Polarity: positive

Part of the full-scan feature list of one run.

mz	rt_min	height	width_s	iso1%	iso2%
165.055	3.25	2.7e1	3	-	-
231.061	3.25	2.7e1	2	-	-
411.093	3.26	6.8e1	4	-	-
787.192	3.26	5.4e1	3	-	-
177.057	3.26	2.5e1	3	-	-
599.160	3.26	4.2e1	2	-	-
113.965	3.30	5.2e1	44	-	-
727.208	3.30	2.9e1	3	-	-
374.229	3.31	3.9e1	3	-	-
743.213	3.31	2.4e1	7	-	-
205.094	3.32	1.9e1	3	-	-
441.101	3.33	6.9e1	5	-	-
277.121	3.34	5.1e1	3	-	-
419.115	3.34	4.3e1	3	-	-
383.100	3.34	3.5e1	3	-	-
513.059	3.34	3.2e1	2	-	-
170.059	3.34	3.0e1	3	-	-
460.237	3.34	1.9e1	3	-	-
265.157	3.37	5.8e1	3	-	-
209.157	3.37	2.6e1	3	-	-
604.191	3.37	2.5e1	4	-	-
111.021	3.37	2.3e1	12	-	-
227.168	3.37	2.3e1	3	-	-
263.145	3.37	5.5e1	3	-	-
405.214	3.37	2.2e1	4	-	-
361.102	3.38	2.7e1	3	-	-
347.130	3.39	5.5e1	3	-	-
346.234	3.39	2.5e1	2	-	-
145.086	3.39	2.3e1	3	-	-
114.092	3.39	2.2e1	4	-	-
581.143	3.40	3.3e1	3	-	-
524.739	3.40	2.8e1	3	-	-
417.238	3.40	2.0e1	4	-	-
743.193	3.42	2.7e1	3	-	-
600.159	3.42	2.1e1	6	-	-
599.164	3.42	6.6e1	4	-	-
552.254	3.42	3.6e1	3	-	-
147.048	3.44	2.3e1	3	-	-
449.165	3.45	3.7e1	2	-	-
339.111	3.45	1.9e1	4	-	-
130.968	3.46	4.6e1	31	-	-
463.174	3.48	2.1e1	2	-	-
583.165	3.52	7.4e1	2	-	-
158.004	3.53	1.9e1	3	-	-
128.953	3.53	4.2e1	19	-	-
127.077	3.56	4.9e1	2	-	-
703.213	3.56	3.6e1	3	-	-
457.111	3.57	7.4e1	5	-	-
279.136	3.57	5.9e1	5	-	-
117.092	3.57	4.4e1	3	-	-
377.181	3.59	3.0e1	5	-	-
377.174	3.59	3.2e1	6	-	-
349.181	3.60	1.9e1	4	-	-
293.115	3.61	2.9e1	2	-	-
1183.267	3.63	7.4e1	4	-	-
607.603	3.63	7.1e1	3	113	-
597.146	3.63	6.7e1	4	32	-
681.076	3.63	4.2e1	3	-	-
600.123	3.63	3.0e1	3	-	-
724.050	3.63	2.9e1	3	-	-
595.140	3.63	2.4e1	7	-	-
427.158	3.64	5.4e1	3	-	-
634.058	3.64	4.7e1	2	-	-
680.067	3.64	3.7e1	3	-	-
619.108	3.64	3.4e1	3	-	-
611.118	3.64	3.0e1	4	-	-
481.116	3.64	2.6e1	4	-	-
437.178	3.65	2.3e1	9	-	-
382.248	3.66	2.9e1	4	-	-
727.214	3.68	6.5e1	4	48	-
295.164	3.68	6.5e1	3	-	-
565.151	3.68	3.1e1	5	-	-
444.214	3.70	4.1e1	3	-	-
128.950	3.70	3.6e1	5	-	-
293.119	3.70	4.8e1	3	-	-
263.139	3.71	4.5e1	4	-	-
744.209	3.75	3.1e1	3	-	-
128.954	3.75	3.9e1	8	-	-
113.965	3.76	4.6e1	14	-	-
728.211	3.76	2.2e1	6	-	-
667.844	3.77	3.8e1	3	104	-
186.959	3.78	2.4e1	10	-	-
452.159	3.80	5.2e1	3	-	-
345.219	3.80	3.1e1	2	-	-
743.206	3.81	7.4e1	6	-	-
451.125	3.81	3.3e1	3	-	-
338.546	3.81	2.8e1	4	39	-
597.149	3.82	7.0e1	5	-	-
607.602	3.82	4.9e1	3	-	-
681.083	3.82	4.3e1	5	-	-
1795.359	3.82	3.9e1	3	-	-
461.107	3.82	2.7e1	3	-	-
683.078	3.82	2.1e1	2	-	-
459.125	3.82	2.0e1	3	-	-
634.558	3.82	1.8e1	3	-	-
207.066	3.82	1.8e1	5	-	-
564.147	3.83	7.8e1	6	-	-
584.353	3.83	6.4e1	6	-	-
680.066	3.83	6.4e1	5	-	-
1217.227	3.83	4.1e1	5	-	-
